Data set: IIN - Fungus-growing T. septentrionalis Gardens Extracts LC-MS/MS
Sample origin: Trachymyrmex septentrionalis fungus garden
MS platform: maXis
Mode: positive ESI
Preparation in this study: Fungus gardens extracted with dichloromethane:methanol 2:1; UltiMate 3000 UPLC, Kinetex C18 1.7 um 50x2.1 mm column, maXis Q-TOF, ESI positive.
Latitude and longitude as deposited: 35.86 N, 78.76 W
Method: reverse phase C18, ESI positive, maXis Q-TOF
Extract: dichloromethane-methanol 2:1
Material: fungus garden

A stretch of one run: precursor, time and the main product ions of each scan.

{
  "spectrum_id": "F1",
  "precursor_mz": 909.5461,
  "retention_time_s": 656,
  "peaks": [[167.0336,17],[221.0809,9],[223.0778,18],[239.0983,8],[245.1489,9],[250.1924,9],[266.9737,11],[282.0502,10],[317.2338,12],[355.0389,10],[355.0702,14],[355.1418,12],[356.0688,21],[357.0522,13],[400.9860,8],[480.1499,15],[480.9664,8],[506.0954,8],[539.2185,25],[539.2605,12],[539.3517,8],[540.2432,8],[541.2314,19],[555.2352,13],[567.2015,12],[633.2334,10],[676.5425,10],[720.6030,11],[729.6310,11],[823.6669,10],[848.6370,9],[863.0771,14],[905.5269,9],[905.7654,11],[906.6602,9],[909.5488,100]]
}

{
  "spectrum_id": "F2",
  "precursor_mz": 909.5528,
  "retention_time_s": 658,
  "peaks": [[171.0203,6],[225.0357,5],[242.0956,5],[245.0941,7],[261.1874,6],[267.2104,6],[271.2306,6],[275.0839,6],[345.1771,6],[360.0286,5],[360.9864,5],[373.0529,5],[430.0714,8],[477.2805,5],[505.1505,6],[506.1100,6],[539.2490,8],[540.2311,6],[541.2210,4],[551.2308,6],[553.2278,9],[557.2057,4],[577.4380,6],[578.2652,6],[615.2594,9],[633.3079,5],[634.2311,5],[688.3403,6],[738.5625,5],[820.6883,4],[873.1432,8],[878.6041,7],[897.5306,4],[906.7088,6],[907.6255,5],[909.5505,100]]
}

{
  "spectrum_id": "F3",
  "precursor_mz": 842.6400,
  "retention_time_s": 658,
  "peaks": [[105.0564,41],[151.1734,27],[159.1165,24],[229.0459,26],[243.1501,31],[253.1450,25],[280.0833,32],[305.0039,32],[323.2311,26],[357.1968,30],[413.2749,29],[429.2661,24],[433.3636,31],[518.3632,23],[545.3776,55],[561.3345,26],[613.4543,23],[659.5957,24],[661.4549,35],[673.5173,25],[674.4022,34],[706.3725,27],[717.9763,27],[725.5472,45],[728.5023,36],[730.5290,100],[731.5225,33],[739.4511,23],[772.5797,29],[777.5247,41],[787.5968,28],[828.6042,23],[839.5839,23],[840.5566,31],[840.6308,64],[840.6956,23]]
}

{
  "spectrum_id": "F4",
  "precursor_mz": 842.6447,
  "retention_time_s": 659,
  "peaks": [[158.9674,15],[167.0702,10],[169.0926,11],[217.1218,12],[253.2136,10],[276.1573,12],[288.1158,11],[299.0392,8],[305.1674,8],[310.0214,7],[349.1941,10],[354.2773,10],[371.1610,8],[479.3597,8],[503.4169,10],[590.5106,8],[613.4611,10],[645.4792,12],[665.6102,9],[675.4185,11],[677.6036,9],[728.5159,23],[728.9979,9],[729.5250,12],[773.4558,9],[773.6836,8],[774.5616,8],[798.6544,13],[801.9896,8],[839.4764,8],[839.6812,8],[839.7993,12],[840.6261,31],[840.9141,10],[841.0150,9],[842.6489,100]]
}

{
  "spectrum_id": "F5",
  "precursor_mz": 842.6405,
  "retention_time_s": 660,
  "peaks": [[149.1361,8],[184.0854,13],[184.9736,8],[222.1584,7],[239.0512,10],[291.1473,8],[295.2151,13],[297.2146,13],[303.0450,8],[336.1349,8],[337.2703,13],[387.2307,7],[391.2712,11],[423.0693,10],[431.2454,10],[460.3607,14],[497.4263,7],[564.0032,11],[587.3834,8],[616.3835,8],[668.2863,7],[674.4747,11],[677.4321,8],[703.5076,8],[717.6405,8],[720.6025,11],[725.5331,10],[728.5210,18],[730.5161,35],[731.5256,9],[734.5036,12],[777.5536,9],[791.5241,9],[839.6050,8],[840.6561,28],[842.6465,100]]
}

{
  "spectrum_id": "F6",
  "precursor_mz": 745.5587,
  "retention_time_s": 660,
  "peaks": [[173.1323,8],[189.1320,6],[194.9929,9],[215.1792,6],[224.0237,8],[230.1980,10],[275.1615,5],[279.1999,7],[391.1598,7],[405.3344,5],[478.1809,6],[494.3273,9],[512.1793,7],[521.3082,5],[522.3049,6],[551.3286,7],[590.4442,6],[603.5211,14],[633.4280,21],[633.4670,9],[633.5503,10],[634.4256,8],[634.5014,7],[635.4652,10],[675.4536,6],[676.5945,14],[677.5159,5],[677.5575,7],[700.4965,7],[738.3077,5],[743.4896,9],[743.5732,13],[743.6105,15],[743.6573,11],[744.0260,9],[745.5635,100]]
}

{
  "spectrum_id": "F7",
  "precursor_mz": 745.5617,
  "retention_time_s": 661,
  "peaks": [[149.0504,2],[161.1290,3],[164.0146,4],[164.9210,4],[195.0612,4],[239.0546,3],[347.1783,3],[349.1678,2],[410.1984,2],[461.2156,4],[462.0018,3],[479.0085,3],[515.8215,2],[520.3762,2],[521.3194,9],[522.3083,7],[525.2927,2],[567.3658,3],[568.1816,3],[591.5005,2],[601.5141,4],[633.4271,16],[633.5284,2],[634.4330,6],[675.5470,4],[676.5850,3],[677.5628,3],[683.6287,4],[709.5186,2],[725.1299,3],[733.4144,2],[739.1340,2],[741.5737,2],[743.4936,3],[743.5694,7],[745.5634,100]]
}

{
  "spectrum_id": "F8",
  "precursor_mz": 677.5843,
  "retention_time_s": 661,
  "peaks": [[98.0618,16],[115.0892,97],[116.0754,40],[117.0905,14],[135.1159,12],[137.0687,36],[138.0754,14],[159.0783,25],[173.0916,10],[263.2303,11],[335.3036,13],[339.2988,14],[349.2879,55],[350.2647,17],[351.0461,12],[359.3122,16],[367.2914,15],[367.3190,11],[368.2763,14],[377.3244,20],[378.3042,41],[385.3092,100],[386.2880,28],[395.3381,28],[396.1724,11],[396.3462,15],[403.3155,67],[411.3764,12],[449.2796,11],[530.0089,14],[611.4069,12],[663.5463,12],[674.5665,23],[674.6644,19],[675.5679,29],[675.9464,12]]
}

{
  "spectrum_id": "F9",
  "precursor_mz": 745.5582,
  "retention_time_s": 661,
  "peaks": [[158.9882,4],[161.1460,5],[195.0037,9],[207.1396,5],[241.0836,5],[283.0329,5],[305.0614,3],[335.0735,3],[350.2006,4],[351.2139,4],[389.0610,4],[391.0091,3],[507.0185,4],[519.4540,5],[521.3054,18],[522.3193,4],[523.1884,3],[523.3344,3],[550.4879,3],[559.8993,4],[605.5635,4],[631.7710,4],[633.4323,27],[634.4395,17],[635.4479,7],[669.2679,5],[677.0071,3],[677.4741,4],[702.9811,4],[725.1357,5],[731.6973,3],[742.5323,6],[743.5159,5],[743.5771,5],[744.0345,4],[745.5681,100]]
}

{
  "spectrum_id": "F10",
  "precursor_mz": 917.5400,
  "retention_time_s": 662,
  "peaks": [[131.0372,12],[141.9857,10],[222.1552,10],[417.1996,8],[508.2419,16],[517.2253,16],[535.2356,10],[550.9818,9],[552.2470,20],[563.2426,10],[575.2121,11],[579.2213,18],[580.2285,12],[593.2483,8],[595.2542,25],[596.2655,12],[611.2217,8],[621.2300,43],[621.4036,8],[624.2510,9],[636.2377,8],[638.6401,8],[639.1899,14],[639.2471,100],[640.2480,53],[641.2320,12],[641.2692,12],[686.9781,9],[799.6410,9],[889.5446,14],[899.5182,29],[900.5328,22],[901.5274,10],[903.4787,8],[915.4748,8],[917.5316,35]]
}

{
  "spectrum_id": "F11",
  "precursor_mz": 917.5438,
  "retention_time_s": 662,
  "peaks": [[129.9782,8],[139.1137,7],[209.0471,7],[217.1182,12],[277.0219,7],[374.3607,11],[477.3300,7],[517.2205,28],[518.2298,8],[535.2216,9],[535.3041,9],[536.2463,8],[548.1281,7],[552.2496,14],[579.2263,14],[580.2187,10],[593.2170,9],[611.2429,11],[616.2435,8],[620.2130,7],[621.2233,25],[622.2417,17],[636.2309,12],[639.2476,100],[640.2495,36],[677.6000,9],[837.0262,7],[848.6592,10],[851.6562,7],[889.5408,10],[899.5070,23],[899.5427,18],[900.5064,8],[901.5492,7],[915.6347,7],[917.5394,11]]
}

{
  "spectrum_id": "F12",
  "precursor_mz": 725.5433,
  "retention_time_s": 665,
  "peaks": [[114.1085,15],[118.0824,13],[161.0386,10],[164.0092,14],[193.0556,10],[195.0052,11],[195.0708,13],[197.0989,11],[204.0426,11],[226.9512,8],[239.2413,8],[257.0591,10],[319.2197,16],[329.3330,12],[341.2533,14],[405.3127,15],[417.2375,9],[429.2967,11],[431.0709,9],[445.2321,12],[460.2194,9],[496.3228,8],[500.3516,11],[513.3260,10],[563.4769,12],[564.5284,9],[606.4964,11],[643.4775,10],[683.4710,12],[685.4256,13],[686.4417,9],[707.5527,9],[709.8091,11],[723.5702,18],[723.6491,10],[725.5465,100]]
}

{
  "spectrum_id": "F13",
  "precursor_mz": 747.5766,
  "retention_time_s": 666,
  "peaks": [[165.1341,2],[185.9877,2],[214.9885,2],[217.1203,3],[259.0811,3],[282.2765,3],[313.2692,3],[321.1418,3],[325.1456,2],[393.1881,3],[394.1834,2],[438.2040,3],[441.3022,2],[463.2133,3],[467.3449,2],[509.0634,2],[511.1449,2],[512.3538,2],[521.3119,5],[523.3199,4],[541.2410,3],[585.5593,2],[607.2520,2],[633.4255,10],[634.4430,6],[635.4538,28],[636.4561,11],[659.2609,2],[676.5831,2],[716.5665,4],[734.4094,2],[744.1757,2],[745.3674,2],[745.5016,3],[745.5625,44],[747.5797,100]]
}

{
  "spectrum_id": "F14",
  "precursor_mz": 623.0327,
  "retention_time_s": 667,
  "peaks": [[106.9613,9],[115.1100,11],[131.9562,10],[143.0921,17],[211.9742,13],[242.0296,8],[272.9638,8],[291.9376,15],[304.9704,8],[352.2784,13],[371.3307,11],[372.9713,7],[373.9689,8],[393.9725,28],[395.9614,10],[413.9802,8],[415.9815,9],[418.9920,13],[455.9850,28],[457.9911,18],[475.9909,12],[477.9940,26],[517.9961,8],[540.0067,100],[541.0029,13],[541.3151,8],[542.9809,8],[553.0255,9],[558.0102,27],[559.0566,10],[602.5347,8],[603.0358,8],[603.4750,7],[620.3315,7],[620.4191,8],[623.0259,95]]
}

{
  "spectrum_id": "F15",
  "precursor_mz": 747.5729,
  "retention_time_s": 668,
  "peaks": [[144.9997,2],[263.1611,2],[265.9840,3],[326.2709,2],[333.2150,2],[352.2811,2],[395.1348,2],[411.2051,2],[433.3085,2],[451.3090,2],[459.3141,2],[465.1815,2],[517.8329,2],[521.3085,3],[524.3923,3],[549.4761,2],[552.3353,2],[591.4084,2],[600.9737,2],[603.5475,3],[609.5057,2],[631.5288,2],[633.4429,5],[634.4280,3],[634.4700,2],[635.4512,12],[636.4606,6],[637.4628,4],[676.6205,2],[677.5837,3],[678.6123,2],[704.5934,2],[745.4343,2],[745.5576,14],[745.6564,4],[747.5744,100]]
}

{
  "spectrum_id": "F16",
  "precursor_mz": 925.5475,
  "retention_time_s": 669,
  "peaks": [[193.1228,12],[218.9615,9],[247.1187,11],[322.1667,9],[330.1914,10],[416.2036,10],[427.3575,9],[429.2442,9],[499.2028,10],[525.2322,9],[551.2079,12],[569.2314,27],[572.2009,10],[575.1972,11],[580.2360,8],[595.1866,15],[601.2244,16],[627.2265,14],[629.2426,13],[630.2398,22],[645.2260,100],[646.2391,39],[647.2414,43],[648.2441,20],[649.2449,9],[670.9265,11],[683.2774,9],[683.3197,13],[861.4690,10],[882.5651,10],[922.1599,10],[922.5850,9],[922.7386,9],[923.4522,12],[923.5204,24],[923.5670,20]]
}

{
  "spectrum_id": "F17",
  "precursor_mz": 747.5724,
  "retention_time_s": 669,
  "peaks": [[95.0845,4],[167.9879,5],[351.2087,8],[380.4206,4],[392.1718,7],[437.2012,4],[467.3028,6],[481.6854,5],[494.2545,6],[494.4861,5],[521.3243,5],[522.2751,4],[523.3216,6],[533.4801,5],[579.2084,5],[581.4022,5],[616.3234,5],[623.3493,4],[630.9891,6],[633.4283,20],[634.4450,9],[635.4399,16],[661.5519,5],[681.2657,7],[681.5419,4],[707.0323,4],[709.0081,8],[713.4068,4],[718.4396,4],[743.6103,4],[744.4800,4],[744.5933,4],[745.4642,9],[745.5514,100],[745.8032,6],[747.5693,74]]
}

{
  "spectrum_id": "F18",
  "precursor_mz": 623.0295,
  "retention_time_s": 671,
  "peaks": [[115.0861,31],[175.0361,10],[185.0129,10],[208.9720,10],[219.2249,8],[229.9133,9],[230.1721,9],[243.9402,7],[245.9310,14],[290.9518,11],[315.2338,13],[351.9641,23],[352.9456,11],[353.2996,9],[353.9814,8],[369.3065,10],[373.9659,16],[393.9716,37],[413.9745,26],[415.9968,15],[416.0620,8],[434.9684,11],[435.9816,8],[455.9848,12],[456.9939,19],[457.9909,8],[475.9908,19],[477.9893,71],[494.0233,8],[496.9865,8],[498.9906,10],[540.0076,67],[558.0101,19],[577.2844,10],[621.3591,10],[623.0314,100]]
}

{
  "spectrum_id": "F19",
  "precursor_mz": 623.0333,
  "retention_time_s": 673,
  "peaks": [[115.0854,20],[227.9894,10],[254.9195,11],[269.9376,18],[270.9916,16],[285.9523,12],[287.9472,12],[290.9229,12],[312.1939,12],[312.9506,10],[329.9579,17],[331.9570,23],[352.0257,13],[352.2924,25],[352.9356,19],[353.1917,13],[368.2721,12],[372.9601,11],[373.9528,12],[393.9704,18],[415.9785,13],[416.9630,11],[455.9943,24],[474.2817,12],[476.9933,32],[477.9898,36],[540.0074,89],[541.0089,28],[558.0099,27],[559.0264,18],[581.4460,10],[620.3574,10],[620.4260,12],[621.4195,11],[621.5063,11],[623.0298,100]]
}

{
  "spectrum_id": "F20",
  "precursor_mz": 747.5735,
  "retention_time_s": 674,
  "peaks": [[167.9787,3],[185.9747,3],[195.0050,10],[221.1182,3],[271.1574,3],[319.2328,3],[337.2315,3],[353.1483,2],[409.1927,3],[438.9434,3],[451.1928,2],[476.3803,3],[503.2100,2],[521.3256,9],[522.3256,4],[523.3376,2],[524.3243,2],[550.9787,3],[563.4553,3],[603.5480,2],[604.5553,3],[633.4296,16],[634.4341,11],[635.3856,3],[635.4639,13],[635.5159,5],[636.4488,5],[636.4910,5],[666.4680,2],[683.2889,3],[725.4892,5],[743.5969,4],[745.3187,3],[745.4228,4],[745.5619,75],[747.5795,100]]
}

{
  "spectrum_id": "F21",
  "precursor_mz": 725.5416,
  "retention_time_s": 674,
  "peaks": [[158.0102,17],[173.1538,14],[177.0600,14],[178.9724,11],[203.0475,10],[208.0878,14],[257.2011,12],[301.2155,11],[326.2382,10],[341.1741,10],[357.2831,16],[390.2528,10],[395.0806,11],[407.2903,12],[429.2695,23],[430.2806,10],[430.3502,9],[445.2469,10],[445.3315,11],[495.4117,9],[513.2567,10],[563.5117,21],[585.4931,14],[586.2265,10],[597.3339,11],[603.5309,14],[626.5095,14],[665.0011,10],[669.5404,9],[684.2498,10],[684.4592,20],[685.4390,23],[707.5314,11],[711.5125,9],[722.5779,10],[725.5388,100]]
}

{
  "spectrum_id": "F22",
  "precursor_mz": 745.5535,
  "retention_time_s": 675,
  "peaks": [[117.9665,3],[167.9800,3],[195.0005,3],[206.0888,4],[231.1126,3],[311.0197,3],[319.2116,5],[347.9928,2],[449.2082,4],[451.0105,3],[456.3416,2],[460.3112,2],[467.3526,4],[485.2794,2],[494.7669,2],[501.2429,3],[505.8278,2],[506.3191,4],[521.2963,3],[521.4427,3],[522.3141,3],[549.4915,2],[559.1642,3],[579.5235,2],[601.4988,2],[633.4404,22],[634.4517,4],[635.4500,5],[636.4435,2],[674.4267,2],[677.5933,2],[685.5491,2],[742.5668,4],[743.5275,2],[743.6078,5],[745.5566,100]]
}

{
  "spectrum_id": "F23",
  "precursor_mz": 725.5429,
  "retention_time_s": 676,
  "peaks": [[126.8366,15],[158.0187,16],[164.0060,14],[196.0959,25],[222.0502,11],[249.1513,17],[263.2409,15],[264.1039,7],[294.6802,13],[309.3301,15],[319.2154,8],[343.1373,16],[357.2295,10],[411.2835,12],[417.2207,9],[429.2751,35],[433.3286,13],[447.0455,12],[450.2384,5],[455.9852,11],[487.0238,23],[514.3102,14],[563.5086,16],[564.5059,6],[585.4658,11],[587.0247,13],[587.5198,10],[625.5091,8],[658.5303,8],[664.4411,6],[685.4475,18],[686.4276,18],[687.4573,12],[690.5396,7],[719.2408,6],[725.5367,100]]
}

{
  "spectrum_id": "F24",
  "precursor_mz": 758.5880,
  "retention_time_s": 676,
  "peaks": [[120.0320,12],[145.0079,8],[149.0963,13],[162.0964,9],[173.1577,7],[185.9802,7],[218.0827,8],[223.1143,10],[279.2029,12],[326.2789,7],[327.2288,9],[331.1951,9],[372.9624,8],[391.3290,12],[416.3542,8],[418.2672,7],[458.2995,7],[474.9600,12],[515.3273,9],[535.3431,12],[575.4413,8],[654.0117,7],[673.4998,8],[683.2933,7],[690.6008,100],[691.5988,82],[692.6136,9],[699.5490,9],[711.9550,15],[719.9835,13],[725.5191,10],[738.5640,10],[755.4379,11],[756.4854,13],[756.6489,8],[757.0183,8]]
}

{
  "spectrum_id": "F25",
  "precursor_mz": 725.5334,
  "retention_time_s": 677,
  "peaks": [[121.9551,18],[123.1248,25],[135.1443,11],[149.1331,12],[160.0218,13],[164.0102,25],[177.0618,35],[187.0473,15],[204.0769,12],[234.1129,14],[249.1331,11],[318.2768,14],[326.9518,16],[343.2230,18],[429.1853,12],[429.2715,34],[445.0669,16],[495.3402,17],[501.3415,17],[515.4803,20],[559.3330,14],[563.5026,10],[586.4965,9],[614.4421,10],[623.4786,12],[654.5959,13],[678.4640,12],[685.4274,22],[685.4809,13],[686.4085,13],[704.9775,13],[706.1733,18],[721.6878,10],[722.5277,19],[723.5588,9],[725.5392,100]]
}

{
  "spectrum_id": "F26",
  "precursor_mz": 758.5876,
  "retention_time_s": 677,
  "peaks": [[163.1569,9],[184.0738,9],[184.9602,6],[199.0903,5],[200.1477,8],[207.1318,9],[222.1538,4],[268.9871,5],[323.1548,6],[385.2687,5],[399.4091,4],[455.1571,4],[495.3381,6],[515.3618,6],[518.4275,6],[519.0025,5],[563.4058,4],[575.4348,5],[576.4348,6],[589.4443,9],[609.7150,5],[690.5320,6],[690.5960,100],[691.6049,61],[692.6104,26],[693.6130,6],[702.0032,5],[712.5856,13],[717.5721,7],[754.5840,5],[755.6179,6],[756.4938,10],[756.6166,5],[756.8826,6],[756.9974,6],[758.5886,4]]
}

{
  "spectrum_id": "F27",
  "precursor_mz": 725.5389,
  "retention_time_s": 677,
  "peaks": [[120.0840,12],[164.0113,10],[164.0436,14],[182.0865,6],[190.0900,10],[236.1363,13],[239.2423,7],[248.0999,14],[249.1192,13],[367.2613,6],[393.1526,8],[396.1135,12],[439.3053,9],[446.3032,8],[492.9634,7],[497.4338,7],[499.3926,9],[513.3348,9],[522.0093,8],[527.3504,7],[537.0228,9],[551.3271,10],[563.4922,14],[563.5182,13],[615.4637,11],[625.4415,7],[683.4660,10],[684.9608,9],[685.4473,23],[686.4308,16],[692.4680,6],[722.2648,6],[722.3495,7],[722.4397,10],[723.5983,11],[725.5420,100]]
}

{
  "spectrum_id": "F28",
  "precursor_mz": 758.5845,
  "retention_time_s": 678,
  "peaks": [[120.9677,5],[133.9852,4],[164.0149,4],[177.1296,5],[201.0094,5],[240.9326,5],[245.0845,4],[262.2360,3],[301.2234,4],[325.2796,6],[348.2303,3],[365.1915,4],[414.3450,4],[415.2428,6],[416.3130,4],[444.3231,4],[448.0453,4],[565.4852,3],[575.4183,5],[599.5101,4],[621.5005,4],[626.4911,3],[686.5701,3],[690.5995,100],[691.6041,40],[692.4802,4],[692.6056,12],[693.6044,4],[699.5469,3],[701.6226,3],[733.4789,4],[755.6110,3],[756.5049,5],[756.5844,3],[756.6505,4],[756.9868,5]]
}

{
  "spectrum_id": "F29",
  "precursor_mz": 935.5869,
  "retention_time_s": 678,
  "peaks": [[248.9440,15],[285.0026,10],[286.9969,11],[308.9000,15],[373.1742,12],[396.3844,11],[507.2400,11],[523.2516,12],[565.2437,12],[566.2238,10],[579.2580,13],[580.2764,12],[580.3404,9],[582.2692,11],[585.2152,10],[591.7429,17],[595.2676,10],[597.2682,15],[607.2521,12],[637.0861,9],[637.2557,9],[638.2842,11],[639.2825,100],[640.2800,20],[653.2540,10],[656.2756,13],[657.2906,45],[658.2960,26],[661.2294,15],[694.4863,12],[711.1281,10],[896.9182,14],[902.6616,12],[917.5630,15],[918.5939,14],[932.1077,11]]
}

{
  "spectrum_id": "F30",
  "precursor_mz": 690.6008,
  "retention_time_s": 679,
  "peaks": [[116.0759,8],[117.9587,14],[149.1204,17],[248.0444,10],[249.1343,13],[258.2752,6],[321.1676,13],[335.3174,13],[359.3044,9],[368.2173,7],[377.3265,25],[388.3340,15],[395.3645,12],[396.3061,12],[396.4329,9],[397.0288,13],[399.7265,9],[412.3744,16],[413.3484,12],[437.2142,10],[469.3677,14],[490.9531,11],[577.3037,13],[619.4189,10],[620.5283,9],[621.3982,20],[623.4379,13],[638.5027,11],[672.6121,10],[683.3797,7],[687.4656,21],[687.5480,18],[687.6451,7],[688.5101,20],[688.6392,12],[690.5966,100]]
}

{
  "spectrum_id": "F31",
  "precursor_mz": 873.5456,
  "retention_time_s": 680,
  "peaks": [[167.9917,26],[226.9469,10],[300.0389,14],[313.1705,13],[362.1952,10],[439.2226,19],[480.3393,24],[535.1888,16],[535.2311,78],[536.2336,20],[537.0176,17],[581.2457,12],[589.3690,16],[592.2841,10],[594.2568,22],[595.2473,68],[595.3370,12],[596.2552,20],[596.8553,8],[636.5067,16],[652.5750,13],[690.5936,11],[733.4835,15],[734.5692,8],[740.4991,16],[743.4394,9],[773.0098,12],[789.9847,13],[794.0006,11],[802.9883,10],[804.5714,18],[806.6635,8],[869.6564,11],[870.5521,9],[872.0254,11],[873.5438,100]]
}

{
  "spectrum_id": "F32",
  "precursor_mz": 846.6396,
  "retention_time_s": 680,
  "peaks": [[159.1201,63],[193.9913,59],[261.1514,53],[264.1405,81],[265.9673,94],[300.1355,57],[305.2842,65],[306.9084,61],[385.3211,41],[393.1854,41],[410.1892,42],[450.2065,40],[495.1737,66],[521.3219,69],[631.5827,37],[664.6220,48],[666.7631,98],[667.4574,63],[691.6097,59],[695.5583,43],[704.4584,42],[708.6379,39],[734.5178,63],[734.5422,89],[736.5759,42],[763.0569,68],[777.5352,56],[778.5018,42],[780.3892,42],[798.4545,51],[807.0330,45],[827.7980,47],[842.5837,43],[843.0280,54],[844.5596,100],[844.6690,57]]
}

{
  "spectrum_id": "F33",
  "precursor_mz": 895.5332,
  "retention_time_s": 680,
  "peaks": [[133.9723,6],[158.9637,8],[178.8669,8],[200.9500,6],[212.1177,5],[228.2543,9],[233.0225,4],[305.1837,5],[401.1859,5],[448.3038,4],[541.2164,100],[541.3013,6],[541.8735,6],[542.2228,26],[543.2072,6],[543.2303,6],[544.2422,5],[549.0150,5],[585.2016,5],[600.2382,6],[613.4824,5],[616.2208,8],[617.2446,26],[619.2362,5],[637.4777,4],[685.4233,5],[741.5955,5],[745.5635,8],[745.6342,5],[763.9000,9],[795.6149,4],[835.6764,4],[874.5645,5],[892.7620,6],[893.3503,5],[895.5378,29]]
}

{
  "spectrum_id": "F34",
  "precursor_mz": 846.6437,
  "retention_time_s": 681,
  "peaks": [[146.9979,9],[203.0994,6],[257.0921,8],[299.2089,7],[315.0737,10],[337.0421,10],[349.2707,6],[364.1804,6],[366.1355,5],[454.2299,5],[546.4177,5],[569.2273,10],[622.4239,7],[632.4716,6],[633.4468,13],[638.4217,7],[639.1067,5],[682.6243,9],[708.5468,7],[713.5103,6],[735.5382,10],[736.5517,6],[778.9861,5],[789.6111,7],[822.2496,7],[825.0971,5],[842.6234,6],[843.5599,7],[843.7266,8],[844.3192,6],[844.5574,13],[844.6262,5],[844.6816,5],[844.9388,6],[845.0315,5],[846.6546,100]]
}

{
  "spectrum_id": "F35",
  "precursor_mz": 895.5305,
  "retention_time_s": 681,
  "peaks": [[142.9463,8],[197.1150,8],[300.0078,5],[301.0211,6],[347.1719,8],[447.0478,7],[530.1683,8],[541.2247,100],[541.2933,8],[542.2240,39],[542.2924,5],[542.4413,6],[543.2334,13],[548.8714,5],[585.2090,9],[613.2643,7],[616.2397,7],[617.2382,63],[618.2430,7],[619.4736,6],[655.3809,8],[691.6407,5],[695.5269,6],[726.5294,6],[727.5615,6],[756.5747,6],[758.5911,5],[774.7914,6],[823.5450,10],[830.4369,5],[832.0414,5],[891.7779,8],[892.6403,6],[893.6885,5],[893.7787,8],[895.5251,13]]
}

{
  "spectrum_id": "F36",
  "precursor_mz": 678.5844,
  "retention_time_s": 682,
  "peaks": [[97.0776,5],[113.0731,6],[114.0512,4],[115.0870,100],[115.1151,7],[116.0730,10],[135.1192,5],[141.0716,4],[159.0738,6],[209.1927,4],[223.0839,3],[235.2061,7],[252.2288,5],[261.2719,4],[279.2723,5],[322.2718,4],[339.2950,6],[348.3246,4],[349.2830,16],[351.2676,4],[351.3010,3],[367.2946,22],[368.2838,9],[369.2807,4],[377.3148,5],[378.3033,5],[380.1741,4],[385.3036,30],[395.3281,10],[396.3188,4],[397.3294,7],[403.3173,10],[411.3591,9],[433.3412,4],[675.4327,4],[675.5737,4]]
}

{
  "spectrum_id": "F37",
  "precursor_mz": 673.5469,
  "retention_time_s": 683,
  "peaks": [[115.0894,20],[116.0845,14],[125.0633,14],[133.0965,18],[137.0706,28],[158.9823,13],[175.1161,11],[231.1744,13],[271.9376,12],[277.2116,18],[319.0281,14],[377.3181,12],[378.3186,13],[392.2982,17],[397.3346,17],[414.2572,12],[418.3047,12],[419.0050,13],[537.2778,18],[542.4284,11],[551.4810,14],[560.3741,12],[561.4843,12],[562.3478,20],[574.4379,15],[604.5773,16],[606.5361,12],[610.3367,16],[653.0201,13],[657.5181,13],[670.5628,12],[670.6358,18],[671.5063,26],[671.5839,38],[671.6985,12],[673.5444,100]]
}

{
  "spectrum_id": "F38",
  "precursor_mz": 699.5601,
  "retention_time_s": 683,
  "peaks": [[124.0870,25],[137.0712,86],[158.9667,31],[223.0650,15],[230.1751,19],[304.1820,16],[318.2164,12],[372.2178,14],[398.0286,21],[400.3109,15],[407.2846,14],[415.2768,17],[419.1847,20],[424.7035,11],[431.3427,18],[447.0122,12],[473.3745,17],[561.0239,11],[561.5412,20],[574.9914,32],[579.5284,19],[585.4841,11],[589.4850,55],[598.4824,12],[599.4705,15],[599.5061,13],[639.0383,13],[652.9570,18],[667.5218,13],[695.5975,20],[696.5890,16],[697.3280,34],[697.4620,18],[697.5240,19],[697.5952,45],[699.5609,100]]
}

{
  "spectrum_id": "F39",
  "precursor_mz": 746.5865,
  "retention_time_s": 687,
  "peaks": [[140.0707,7],[195.0014,22],[265.2563,4],[315.1918,4],[349.2010,4],[353.3669,6],[372.0522,4],[379.3014,4],[407.2686,8],[420.2203,3],[456.3536,9],[554.1053,5],[579.2604,5],[603.9387,7],[604.5254,4],[613.3293,4],[672.1632,4],[678.4888,3],[678.5970,100],[679.4722,4],[679.6069,32],[680.5029,3],[680.6044,6],[680.6395,6],[700.5876,4],[701.6003,5],[725.4814,6],[728.7942,6],[743.4860,4],[743.5251,10],[743.5721,5],[744.4896,11],[746.5818,9]]
}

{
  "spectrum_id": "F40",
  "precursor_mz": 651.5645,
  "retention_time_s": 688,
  "peaks": [[97.0783,25],[111.0994,15],[113.0677,12],[114.9832,18],[115.0894,100],[116.0723,66],[133.0974,10],[149.1206,15],[159.0852,16],[219.2068,17],[237.2174,12],[247.2439,30],[268.0969,21],[282.2716,12],[305.3045,12],[333.2432,11],[333.2937,16],[351.2973,56],[352.2846,39],[353.3019,13],[364.3394,16],[366.3582,13],[369.3189,51],[371.3660,13],[378.3243,11],[387.3208,14],[397.3444,35],[398.3484,13],[399.3410,10],[587.5571,15],[599.6049,11],[611.0130,12],[648.4056,19],[648.4484,12],[648.6542,11],[649.5651,29]]
}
